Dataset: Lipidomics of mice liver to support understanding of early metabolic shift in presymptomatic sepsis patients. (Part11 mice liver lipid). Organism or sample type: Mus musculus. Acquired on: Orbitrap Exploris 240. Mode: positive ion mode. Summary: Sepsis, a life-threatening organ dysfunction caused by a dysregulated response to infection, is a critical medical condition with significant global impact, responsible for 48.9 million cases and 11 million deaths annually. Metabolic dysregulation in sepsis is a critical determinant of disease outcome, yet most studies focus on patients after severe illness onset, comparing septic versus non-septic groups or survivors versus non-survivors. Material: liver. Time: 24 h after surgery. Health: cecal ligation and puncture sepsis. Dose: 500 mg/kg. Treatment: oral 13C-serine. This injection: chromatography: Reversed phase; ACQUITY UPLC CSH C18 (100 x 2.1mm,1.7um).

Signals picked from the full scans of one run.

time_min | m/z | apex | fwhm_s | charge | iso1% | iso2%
7.48 | 846.540 | 3.2e6 | 9 | 1 | 62 | 53
7.49 | 808.585 | 2.4e8 | 11 | 1 | 54 | 17
7.49 | 760.200 | 2.6e6 | 5 | - | - | -
7.49 | 880.590 | 1.9e6 | 5 | - | - | -
7.50 | 852.231 | 2.1e6 | 5 | 1 | 76 | -
7.52 | 790.538 | 7.6e7 | 7 | 1 | 46 | 18
7.52 | 812.544 | 1.6e7 | 8 | 1 | 60 | 29
7.52 | 815.554 | 4.1e6 | 10 | 1 | 48 | -
7.54 | 1160.337 | 3.3e6 | 10 | - | - | -
7.54 | 766.562 | 2.1e6 | 6 | - | - | -
7.57 | 202.078 | 3.0e7 | 10 | 1 | 11 | -
7.57 | 1157.830 | 3.0e6 | 8 | - | - | -
7.57 | 811.542 | 2.3e6 | 5 | 2 | 92 | -
7.58 | 758.569 | 3.3e9 | 9 | 1 | 50 | 15
7.58 | 227.449 | 1.9e6 | 9 | - | - | -
7.58 | 227.453 | 1.7e6 | 7 | - | - | -
7.59 | 1148.337 | 5.0e6 | 9 | - | - | -
7.59 | 778.547 | 3.7e6 | 10 | - | - | -
7.60 | 1149.345 | 7.2e6 | 8 | - | - | -
7.60 | 203.086 | 6.6e6 | 10 | - | - | -
7.60 | 759.455 | 4.5e6 | 9 | - | - | -
7.60 | 842.521 | 2.7e6 | 15 | - | - | -
7.60 | 398.762 | 2.1e6 | 10 | - | - | -
7.60 | 1160.837 | 1.9e6 | 6 | - | - | -
7.61 | 777.541 | 6.1e6 | 10 | 2 | 110 | -
7.61 | 1156.323 | 3.7e6 | 7 | 2 | 151 | -
7.61 | 843.523 | 2.4e6 | 5 | - | - | -
7.61 | 798.531 | 2.4e6 | 15 | - | - | -
7.62 | 769.558 | 6.1e6 | 10 | 2 | 78 | -
7.62 | 1157.326 | 4.4e6 | 10 | 1 | 40 | -
7.62 | 833.586 | 3.8e6 | 9 | - | - | -
7.62 | 790.576 | 2.7e6 | 5 | - | - | -
7.62 | 1158.831 | 2.2e6 | 5 | - | - | -
7.63 | 780.551 | 3.9e7 | 15 | 1 | 52 | -
7.63 | 796.524 | 8.8e6 | 16 | - | - | -
7.63 | 1148.843 | 6.0e6 | 8 | 1 | 55 | -
7.64 | 1206.827 | 1.5e6 | 5 | - | - | -
7.65 | 1159.336 | 2.6e6 | 10 | 2 | 125 | -
7.66 | 797.530 | 4.5e6 | 16 | - | - | -
7.66 | 781.055 | 2.9e6 | 14 | - | - | -
7.66 | 1182.330 | 1.6e6 | 5 | 2 | 131 | -
7.70 | 848.543 | 2.1e6 | 6 | 1 | 49 | -
7.80 | 700.234 | 3.2e6 | 7 | 1 | 69 | 56
7.83 | 806.567 | 2.4e7 | 11 | 1 | 52 | -
7.83 | 820.585 | 2.2e7 | 8 | 1 | 52 | 17
7.84 | 784.585 | 4.0e8 | 9 | 1 | 52 | 16
7.84 | 834.600 | 1.1e7 | 8 | 1 | 56 | 19
7.84 | 822.540 | 5.1e6 | 10 | 1 | 58 | -
7.84 | 762.504 | 5.0e6 | 9 | 1 | 55 | -
7.84 | 816.552 | 1.6e6 | 7 | - | - | -
7.85 | 740.522 | 1.1e8 | 8 | 1 | 49 | 17
7.85 | 1480.039 | 3.0e6 | 5 | 1 | 94 | 50
7.85 | 778.472 | 1.4e6 | 8 | - | - | -
7.88 | 720.553 | 1.6e6 | 8 | 1 | 59 | -
7.99 | 792.591 | 2.2e6 | 12 | - | - | -
8.00 | 981.333 | 2.8e6 | 9 | - | - | -
8.03 | 924.270 | 7.4e7 | 8 | 1 | 89 | 80
8.03 | 966.315 | 1.7e6 | 8 | 1 | 87 | 67
8.04 | 952.301 | 5.8e6 | 8 | 1 | 88 | 83
8.04 | 980.333 | 3.4e6 | 9 | - | - | -
8.04 | 982.332 | 2.8e6 | 9 | 1 | 63 | 26
8.07 | 788.520 | 2.4e6 | 11 | 1 | 51 | -
8.08 | 796.585 | 3.7e6 | 10 | 1 | 54 | 17
8.08 | 830.567 | 2.2e6 | 13 | 1 | 58 | -
8.09 | 766.538 | 3.9e7 | 11 | 1 | 48 | 16
8.14 | 775.595 | 2.7e6 | 9 | 1 | 44 | 12
8.15 | 753.613 | 3.9e7 | 9 | 1 | 45 | 12
8.15 | 808.585 | 2.9e7 | 14 | 1 | 50 | -
8.15 | 752.607 | 2.4e6 | 9 | - | - | -
8.15 | 880.261 | 1.5e6 | 9 | - | - | -
8.16 | 810.599 | 2.4e7 | 9 | 1 | 49 | 15
8.16 | 852.230 | 2.4e6 | 9 | 1 | 82 | 62
8.17 | 818.607 | 2.3e6 | 9 | 1 | 53 | 12
8.17 | 832.581 | 2.1e6 | 9 | 1 | 56 | -
8.18 | 716.522 | 6.6e7 | 8 | 1 | 45 | 15
8.19 | 738.504 | 3.4e6 | 9 | 1 | 47 | -
8.19 | 1432.037 | 1.6e6 | 5 | 1 | 74 | 41
8.20 | 746.569 | 6.3e6 | 9 | 1 | 48 | 14
8.20 | 822.540 | 2.1e6 | 8 | 1 | 48 | 20
8.21 | 784.585 | 1.1e8 | 9 | 1 | 51 | 15
8.21 | 806.567 | 1.0e7 | 9 | 1 | 51 | -
8.21 | 766.575 | 5.0e6 | 8 | 1 | 42 | 12
8.24 | 748.528 | 3.3e6 | 9 | 1 | 46 | 13
8.41 | 778.538 | 1.8e6 | 9 | 1 | 53 | -
8.42 | 796.585 | 8.7e6 | 9 | 1 | 52 | 15
8.44 | 742.538 | 1.5e7 | 9 | 1 | 48 | 16
8.44 | 772.585 | 4.0e6 | 11 | 1 | 50 | 14
8.64 | 768.590 | 2.2e6 | 12 | 1 | 52 | 12
8.68 | 766.538 | 2.5e6 | 15 | 1 | 57 | -
8.69 | 835.604 | 1.5e6 | 11 | - | - | -
8.78 | 772.585 | 1.3e7 | 12 | 1 | 51 | 15
8.83 | 794.606 | 2.6e6 | 16 | 1 | 51 | 13
8.96 | 724.527 | 6.1e6 | 9 | 1 | 47 | -
8.97 | 810.601 | 1.4e7 | 8 | 1 | 51 | 17
8.97 | 798.601 | 2.6e6 | 10 | 1 | 50 | -
8.99 | 1296.877 | 1.8e6 | 8 | 2 | 125 | -
9.00 | 857.586 | 1.9e7 | 10 | 1 | 33 | 8
9.00 | 872.556 | 9.4e6 | 10 | - | - | -
9.00 | 731.606 | 3.7e6 | 8 | 1 | 54 | 30
9.00 | 918.554 | 2.5e6 | 10 | 1 | 68 | -
9.00 | 874.562 | 2.5e6 | 10 | - | - | -
9.00 | 853.574 | 2.4e6 | 7 | 2 | 112 | -
9.00 | 744.590 | 2.3e6 | 8 | - | - | -
9.00 | 924.572 | 2.0e6 | 10 | 1 | 56 | 31
9.00 | 845.590 | 1.5e6 | 8 | 2 | 152 | -
9.01 | 834.600 | 7.4e8 | 9 | 1 | 57 | 19
9.01 | 857.083 | 2.1e6 | 8 | - | - | -
9.01 | 203.086 | 1.7e6 | 9 | - | - | -
9.01 | 1270.872 | 1.6e6 | 7 | 1 | 50 | -
9.02 | 202.078 | 7.8e6 | 11 | 1 | 14 | -
9.02 | 436.778 | 1.4e6 | 9 | - | - | -
9.03 | 856.582 | 3.4e7 | 10 | - | - | -
9.03 | 873.560 | 5.2e6 | 10 | - | - | -
9.06 | 754.538 | 4.4e6 | 9 | 1 | 59 | -
9.07 | 750.543 | 2.0e6 | 13 | 1 | 51 | -
9.09 | 860.616 | 8.7e6 | 10 | 1 | 61 | 21
9.10 | 734.569 | 5.0e7 | 10 | 1 | 45 | 12
9.10 | 756.550 | 3.0e6 | 10 | 1 | 44 | -
9.36 | 810.600 | 5.7e6 | 10 | 1 | 48 | 16
9.42 | 799.544 | 3.9e6 | 10 | - | - | -
9.42 | 783.067 | 2.2e6 | 9 | 1 | 27 | -
9.42 | 844.536 | 2.2e6 | 13 | - | - | -
9.43 | 782.567 | 3.1e7 | 10 | 1 | 51 | 15
9.43 | 682.541 | 2.4e6 | 9 | 1 | 48 | 14
9.43 | 730.539 | 1.4e6 | 10 | 1 | 51 | -
9.44 | 760.585 | 5.9e8 | 10 | 1 | 49 | 15
9.44 | 850.556 | 2.2e6 | 11 | - | - | -
9.45 | 798.541 | 7.6e6 | 10 | - | - | -
9.45 | 771.576 | 1.9e6 | 8 | 2 | 106 | -
9.45 | 800.546 | 1.7e6 | 10 | - | - | -
9.45 | 798.599 | 1.5e6 | 10 | 1 | 56 | 18
9.45 | 1151.862 | 1.4e6 | 7 | 2 | 91 | -
9.46 | 779.558 | 1.7e6 | 9 | 2 | 98 | -
9.49 | 818.279 | 9.0e6 | 9 | 1 | 73 | 64
9.53 | 610.185 | 1.9e6 | 9 | 1 | 50 | 49
9.61 | 611.608 | 3.0e6 | 7 | 1 | 45 | 25
9.62 | 538.519 | 1.6e7 | 9 | 1 | 44 | -
9.62 | 520.509 | 9.7e6 | 9 | 1 | 46 | 19
9.62 | 560.501 | 9.3e6 | 7 | 1 | 41 | 20
9.62 | 576.475 | 2.7e6 | 8 | 1 | 51 | 25
9.63 | 1098.012 | 2.3e6 | 5 | 1 | 83 | 59
9.64 | 1370.094 | 2.0e6 | 7 | 1 | 113 | 66
9.66 | 768.554 | 1.5e6 | 9 | 1 | 54 | -
9.68 | 814.535 | 4.1e6 | 12 | - | - | -
9.69 | 810.600 | 9.5e8 | 10 | 1 | 52 | 16
9.69 | 792.554 | 1.3e8 | 9 | 1 | 55 | 19
9.69 | 848.556 | 8.7e6 | 12 | - | - | -
9.70 | 203.086 | 2.3e6 | 9 | - | - | -
9.70 | 202.653 | 1.5e6 | 9 | - | - | -
9.71 | 894.556 | 1.7e6 | 13 | 1 | 73 | -
9.73 | 832.582 | 3.1e7 | 12 | 1 | 58 | -
9.73 | 202.078 | 9.1e6 | 9 | 1 | 10 | -
9.74 | 786.601 | 6.4e7 | 12 | 1 | 52 | 16
9.74 | 849.560 | 5.0e6 | 12 | 1 | 37 | -
9.74 | 815.537 | 2.4e6 | 11 | - | - | -
9.74 | 796.568 | 1.7e6 | 9 | - | - | -
9.74 | 829.576 | 1.5e6 | 9 | 2 | 103 | -
9.74 | 820.550 | 1.5e6 | 8 | - | - | -
9.74 | 900.570 | 1.4e6 | 13 | - | - | -
9.76 | 833.087 | 1.8e6 | 11 | - | - | -
9.76 | 821.593 | 1.7e6 | 10 | 2 | 126 | -
9.78 | 808.583 | 3.1e6 | 14 | 1 | 49 | -
9.79 | 818.568 | 2.2e6 | 9 | 1 | 52 | -
9.80 | 836.616 | 3.0e7 | 10 | 1 | 58 | 18
9.81 | 894.185 | 2.7e6 | 9 | 1 | 77 | 75
9.81 | 858.598 | 1.8e6 | 7 | 1 | 59 | 16
10.02 | 848.615 | 1.4e6 | 9 | - | - | -
10.05 | 876.569 | 2.6e6 | 15 | - | - | -
10.05 | 1225.884 | 2.1e6 | 12 | 2 | 74 | -
10.05 | 1224.376 | 2.1e6 | 11 | - | - | -
10.05 | 840.069 | 1.6e6 | 12 | 2 | 81 | -
10.06 | 786.723 | 3.7e6 | 10 | 1 | 47 | -
10.08 | 768.555 | 3.4e6 | 10 | 1 | 66 | -
10.09 | 202.078 | 1.1e7 | 11 | 1 | 13 | -
10.09 | 805.575 | 4.0e6 | 11 | 2 | 147 | -
10.09 | 1224.876 | 3.4e6 | 12 | 2 | 99 | -
10.09 | 1201.378 | 3.1e6 | 7 | 2 | 79 | -
10.09 | 1190.389 | 2.8e6 | 8 | 2 | 182 | -
10.09 | 1198.373 | 2.3e6 | 9 | 1 | 93 | 48
10.09 | 871.559 | 2.0e6 | 10 | 1 | 37 | 60
10.09 | 1202.882 | 1.7e6 | 8 | - | - | -
10.09 | 1232.364 | 1.6e6 | 6 | 1 | 88 | -
10.09 | 1192.387 | 1.5e6 | 8 | - | - | -
10.10 | 786.600 | 1.4e9 | 10 | 1 | 51 | 16
10.10 | 808.582 | 4.1e7 | 14 | 1 | 58 | -
10.10 | 824.556 | 1.1e7 | 14 | 1 | 55 | 21
10.11 | 203.086 | 2.7e6 | 10 | - | - | -
10.12 | 797.592 | 4.7e6 | 11 | 2 | 100 | -
10.13 | 809.084 | 4.2e6 | 12 | - | - | -
10.13 | 870.551 | 3.5e6 | 14 | - | - | -
10.13 | 798.596 | 2.9e6 | 10 | - | - | -
10.13 | 1198.874 | 2.8e6 | 10 | 1 | 70 | -
10.13 | 1191.888 | 2.2e6 | 10 | - | - | -
10.13 | 1202.381 | 2.0e6 | 10 | - | - | -
10.13 | 1232.869 | 1.6e6 | 10 | 2 | 86 | -
10.14 | 412.778 | 1.6e6 | 10 | - | - | -
10.16 | 718.538 | 3.4e6 | 14 | 1 | 44 | -
10.16 | 839.569 | 1.9e6 | 11 | - | - | -
10.18 | 812.616 | 2.2e7 | 12 | 1 | 51 | 18
10.37 | 774.253 | 1.7e6 | 9 | 1 | 77 | 67
